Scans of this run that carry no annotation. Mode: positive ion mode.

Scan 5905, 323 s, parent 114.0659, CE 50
44.0494 (84), 68.0494 (9), 114.0659 (100)

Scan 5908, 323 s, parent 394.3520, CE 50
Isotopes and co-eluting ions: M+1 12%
87.4606 (82), 91.0174 (80), 127.0606 (88), 157.8670 (81), 319.4810 (100)

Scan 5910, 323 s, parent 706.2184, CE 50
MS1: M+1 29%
94.9046 (36), 497.1484 (35), 498.1425 (37), 557.1646 (77), 616.1735 (100)

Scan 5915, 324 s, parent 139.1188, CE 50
47.0531 (9), 74.0866 (13), 92.1101 (100), 139.1211 (6)

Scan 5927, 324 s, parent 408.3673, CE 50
51.6976 (97), 54.2783 (95), 54.7022 (92), 98.1632 (94), 122.0713 (100), 159.0065 (91), 171.8511 (98)

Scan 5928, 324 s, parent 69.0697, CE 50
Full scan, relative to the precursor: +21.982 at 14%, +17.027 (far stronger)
41.0386 (100)

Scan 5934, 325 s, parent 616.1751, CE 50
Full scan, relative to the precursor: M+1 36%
468.1015 (6), 482.1187 (9), 483.1260 (14), 497.1417 (49), 498.1495 (82), 557.1627 (80), 616.1757 (100)

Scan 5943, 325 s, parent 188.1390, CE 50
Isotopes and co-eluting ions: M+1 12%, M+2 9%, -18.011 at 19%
50.4492 (92), 66.3308 (91), 143.0537 (100), 152.7901 (97), 176.9247 (91)

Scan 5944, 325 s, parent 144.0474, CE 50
58.0650 (100), 72.0807 (7), 84.0806 (73), 102.0548 (12)

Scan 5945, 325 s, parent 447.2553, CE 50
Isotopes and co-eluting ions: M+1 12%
51.6665 (95), 125.6472 (95), 149.4728 (100), 177.7723 (87), 207.3032 (88), 220.7770 (85), 297.1727 (91)

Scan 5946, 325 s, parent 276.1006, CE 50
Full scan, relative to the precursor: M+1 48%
50.6286 (34), 90.1114 (38), 94.9551 (43), 103.5620 (46), 200.0860 (100)

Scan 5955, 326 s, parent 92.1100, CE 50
44.0487 (20), 47.0531 (73), 74.0866 (52), 92.1101 (100)

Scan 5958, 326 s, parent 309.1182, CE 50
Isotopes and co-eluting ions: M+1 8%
59.0492 (47), 91.5565 (18), 94.4128 (21), 103.3368 (16), 122.0715 (100), 188.0563 (18)

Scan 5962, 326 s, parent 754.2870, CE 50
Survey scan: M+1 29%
497.1383 (30), 498.1486 (54), 557.1635 (100), 616.1789 (90)

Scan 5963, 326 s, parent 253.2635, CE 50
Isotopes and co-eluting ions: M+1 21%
51.6036 (20), 52.7265 (21), 53.7773 (23), 63.2165 (22), 86.0790 (22), 253.2650 (100)

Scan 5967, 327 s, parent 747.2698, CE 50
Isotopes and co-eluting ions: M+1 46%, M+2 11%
482.1201 (4), 483.1271 (10), 497.1410 (38), 498.1495 (59), 557.1625 (92), 616.1753 (100)

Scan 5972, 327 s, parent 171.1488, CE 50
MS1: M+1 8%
46.0652 (93), 53.9035 (26), 55.0543 (43), 72.0444 (100), 89.0712 (70), 108.8852 (30), 171.1506 (54)

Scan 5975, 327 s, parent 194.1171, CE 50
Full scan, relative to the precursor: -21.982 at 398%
47.8782 (16), 58.0652 (43), 80.5278 (19), 106.5733 (15), 121.7684 (17), 135.0441 (100), 144.4642 (17), 166.4875 (17), 194.1181 (40)

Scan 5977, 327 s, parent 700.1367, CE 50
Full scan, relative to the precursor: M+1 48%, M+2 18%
83.1341 (98), 101.8831 (99), 118.1037 (96), 132.2399 (100), 458.7477 (89), 481.6475 (89)

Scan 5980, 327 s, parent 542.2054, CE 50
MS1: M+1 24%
70.3295 (59), 99.7344 (60), 99.8783 (66), 109.2386 (68), 124.6376 (68), 258.5358 (66), 285.1224 (100)

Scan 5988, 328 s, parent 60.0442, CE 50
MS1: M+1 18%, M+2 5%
43.0178 (36), 60.0443 (100)

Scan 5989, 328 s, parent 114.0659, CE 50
44.0494 (79), 86.0712 (11), 114.0659 (100)

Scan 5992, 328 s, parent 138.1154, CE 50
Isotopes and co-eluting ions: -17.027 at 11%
56.0402 (10), 73.0833 (15), 81.0693 (10), 91.1069 (100), 91.1132 (18), 92.1102 (49)

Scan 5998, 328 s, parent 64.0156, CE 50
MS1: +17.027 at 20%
44.8554 (100), 48.3074 (96), 59.1435 (83)

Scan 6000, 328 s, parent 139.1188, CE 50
47.0531 (9), 74.0866 (14), 92.1101 (100), 139.1202 (6)

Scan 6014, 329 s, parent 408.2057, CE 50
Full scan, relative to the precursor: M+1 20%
94.0875 (32), 122.0714 (100), 144.1020 (68), 305.1742 (27)

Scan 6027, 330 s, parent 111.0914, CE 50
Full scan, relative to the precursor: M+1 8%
70.0651 (20), 111.0915 (100)

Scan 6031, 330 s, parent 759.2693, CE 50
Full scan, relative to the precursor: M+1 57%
188.1235 (5), 368.7805 (6), 406.4337 (6), 415.4197 (5), 483.1284 (10), 484.1485 (6), 497.1442 (30), 498.1488 (53), 504.2244 (7), 557.1622 (65), 613.2530 (5), 616.1751 (100)

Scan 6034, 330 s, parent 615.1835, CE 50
79.0997 (13), 96.9332 (16), 338.4057 (16), 423.4820 (15), 481.1289 (20), 496.0613 (14), 496.1543 (55), 497.1570 (57), 498.1477 (20), 556.1714 (56), 615.1840 (100)

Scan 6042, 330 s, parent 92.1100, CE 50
44.0486 (30), 47.0532 (77), 61.0644 (6), 74.0866 (62), 92.1101 (100)

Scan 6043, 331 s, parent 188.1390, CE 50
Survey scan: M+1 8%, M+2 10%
46.1574 (93), 53.0307 (95), 59.4581 (91), 66.4542 (100), 153.4573 (90), 185.1831 (92)

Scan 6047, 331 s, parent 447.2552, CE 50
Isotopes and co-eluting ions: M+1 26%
58.1144 (100), 58.5239 (84), 82.0586 (79), 138.0674 (90), 144.6475 (88), 220.9225 (82)

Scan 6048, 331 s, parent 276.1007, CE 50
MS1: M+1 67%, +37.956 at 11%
58.0651 (33), 141.0115 (37), 200.0855 (100), 236.7311 (31)

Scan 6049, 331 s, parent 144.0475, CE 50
58.0650 (100), 72.0808 (7), 84.0806 (69), 102.0549 (12)

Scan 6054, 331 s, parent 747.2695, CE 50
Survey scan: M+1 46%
468.1002 (4), 482.1158 (6), 483.1275 (16), 497.1424 (38), 498.1489 (61), 557.1626 (92), 616.1750 (100), 616.3015 (5)

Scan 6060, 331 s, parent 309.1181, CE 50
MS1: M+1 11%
56.3624 (16), 59.0491 (27), 109.5108 (19), 122.0712 (100), 151.4901 (19), 158.2221 (15), 188.0536 (25), 241.6598 (19), 280.3754 (16), 290.4312 (18)

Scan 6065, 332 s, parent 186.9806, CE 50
61.0494 (65), 68.5461 (58), 118.9678 (88), 119.9749 (100)

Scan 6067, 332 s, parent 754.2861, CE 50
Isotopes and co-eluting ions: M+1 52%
102.9723 (26), 233.7764 (31), 498.1487 (65), 557.1655 (80), 616.1767 (100)

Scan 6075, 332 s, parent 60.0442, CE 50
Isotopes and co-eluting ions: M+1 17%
42.0338 (2), 43.0178 (36), 60.0443 (100)

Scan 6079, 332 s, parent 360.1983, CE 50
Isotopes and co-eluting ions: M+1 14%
51.0348 (31), 81.9606 (29), 81.9666 (31), 84.0444 (100), 91.0541 (90), 112.1143 (33), 223.9249 (29)

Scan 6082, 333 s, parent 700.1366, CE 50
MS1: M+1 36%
146.9009 (87), 149.5486 (90), 336.5903 (98), 399.6136 (91), 492.0051 (100)

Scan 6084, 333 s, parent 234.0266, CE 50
78.7799 (89), 150.8982 (100), 161.1325 (95), 219.1209 (87)

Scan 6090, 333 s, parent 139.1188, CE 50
47.0531 (9), 74.0865 (17), 92.1101 (100)

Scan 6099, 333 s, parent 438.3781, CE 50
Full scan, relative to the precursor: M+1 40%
89.0594 (100), 99.9087 (78), 119.8979 (67), 162.7675 (71)

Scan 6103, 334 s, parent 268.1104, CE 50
85.0797 (50), 123.0748 (54), 136.0622 (100), 167.6848 (47), 246.3634 (65)

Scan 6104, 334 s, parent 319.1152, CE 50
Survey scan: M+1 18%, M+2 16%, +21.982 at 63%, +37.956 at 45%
51.9179 (88), 55.0407 (100), 101.2958 (93), 120.9783 (93)

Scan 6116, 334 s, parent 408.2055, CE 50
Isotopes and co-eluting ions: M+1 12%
56.2662 (22), 66.6636 (18), 79.1969 (22), 122.0714 (100), 134.1383 (21), 144.1024 (82)

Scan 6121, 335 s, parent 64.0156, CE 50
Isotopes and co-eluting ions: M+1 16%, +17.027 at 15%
60.2614 (100)

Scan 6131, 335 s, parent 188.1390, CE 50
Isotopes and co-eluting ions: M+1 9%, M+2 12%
56.0419 (93), 59.4464 (100), 71.8723 (88), 160.1478 (95), 174.5867 (99)

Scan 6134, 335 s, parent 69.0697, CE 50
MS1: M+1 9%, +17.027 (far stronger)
41.0385 (100), 69.0699 (38)

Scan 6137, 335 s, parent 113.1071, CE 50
103.7627 (7), 113.1073 (100)

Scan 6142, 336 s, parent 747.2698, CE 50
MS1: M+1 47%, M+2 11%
482.1182 (4), 483.1250 (13), 497.1420 (38), 498.1494 (63), 557.1621 (86), 616.1754 (100), 616.3027 (4)

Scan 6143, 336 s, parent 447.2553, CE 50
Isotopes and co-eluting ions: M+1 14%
55.4825 (49), 86.0964 (49), 226.1130 (100)

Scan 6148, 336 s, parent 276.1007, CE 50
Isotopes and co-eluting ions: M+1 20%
53.5394 (13), 68.2344 (14), 88.7161 (14), 141.0114 (40), 200.0856 (100), 264.9592 (14)

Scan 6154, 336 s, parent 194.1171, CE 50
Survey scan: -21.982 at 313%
47.8246 (26), 58.0652 (37), 77.2522 (27), 94.2492 (27), 135.0445 (100), 164.5450 (23), 194.1179 (71)

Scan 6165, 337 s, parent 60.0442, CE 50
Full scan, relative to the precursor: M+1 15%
42.0338 (2), 43.0178 (36), 60.0443 (100)

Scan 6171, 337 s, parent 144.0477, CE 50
58.0650 (100), 72.0805 (7), 84.0806 (71), 102.0549 (11)

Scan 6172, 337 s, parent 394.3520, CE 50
58.9577 (85), 81.0381 (100), 88.0824 (75), 250.8703 (93), 379.3907 (85)

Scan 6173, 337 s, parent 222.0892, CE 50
62.0599 (4), 130.0654 (14), 131.0687 (53), 132.0445 (17), 133.0480 (42), 158.0602 (13), 158.0792 (19), 159.0634 (91), 175.0863 (13), 176.0899 (100)

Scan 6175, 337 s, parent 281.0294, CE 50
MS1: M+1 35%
73.7583 (79), 79.6665 (78), 222.0326 (100), 267.9354 (84)

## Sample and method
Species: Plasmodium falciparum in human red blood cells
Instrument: Thermo Orbitrap Exploris 240
Health: infected
Strain: PfD7-GFP
Dose: 41 µM
Time: 12 h
Material: red blood cells
This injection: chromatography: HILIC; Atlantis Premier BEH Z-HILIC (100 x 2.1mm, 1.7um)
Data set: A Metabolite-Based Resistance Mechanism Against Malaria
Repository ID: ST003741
